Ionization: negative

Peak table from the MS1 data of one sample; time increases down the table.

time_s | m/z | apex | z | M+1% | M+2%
553 | 161.860 | 9.8e0 | - | - | -
553 | 469.790 | 5.3e0 | - | - | -
553 | 170.875 | 5.0e0 | - | - | -
554 | 125.929 | 1.4e1 | - | - | -
554 | 339.201 | 1.0e1 | - | - | -
554 | 103.922 | 1.8e1 | - | - | -
554 | 126.934 | 5.1e0 | - | - | -
555 | 135.903 | 1.4e1 | - | - | -
555 | 405.267 | 1.3e1 | - | - | -
555 | 636.988 | 6.1e0 | - | - | -
555 | 137.013 | 3.6e1 | - | - | -
556 | 647.325 | 1.4e1 | - | - | -
556 | 630.003 | 6.1e0 | - | - | -
557 | 178.980 | 1.2e1 | - | - | -
557 | 580.064 | 7.1e0 | - | - | -
557 | 127.870 | 1.7e1 | - | - | -
557 | 207.840 | 7.1e0 | - | - | -
558 | 112.986 | 7.1e0 | - | - | -
558 | 122.893 | 7.0e0 | - | - | -
558 | 368.977 | 1.4e1 | - | - | -
558 | 160.844 | 1.2e1 | - | - | -
558 | 128.932 | 7.1e0 | - | - | -
559 | 162.983 | 1.4e1 | - | - | -
559 | 510.025 | 1.3e1 | - | - | -
559 | 218.869 | 1.2e1 | - | - | -
559 | 206.978 | 1.3e1 | - | - | -
559 | 532.084 | 9.1e0 | - | - | -
559 | 136.898 | 9.1e0 | - | - | -
560 | 100.934 | 2.6e1 | - | - | -
560 | 221.156 | 1.8e1 | - | - | -
560 | 162.839 | 7.1e0 | - | - | -
561 | 125.928 | 1.5e1 | - | - | -
561 | 141.868 | 1.1e1 | - | - | -
561 | 118.927 | 9.1e0 | - | - | -
561 | 485.282 | 3.0e0 | - | - | -
561 | 113.927 | 5.1e0 | - | - | -
562 | 117.928 | 2.7e1 | - | - | -
562 | 137.010 | 3.4e1 | - | - | -
563 | 102.949 | 3.0e1 | - | - | -
563 | 136.894 | 1.4e1 | - | - | -
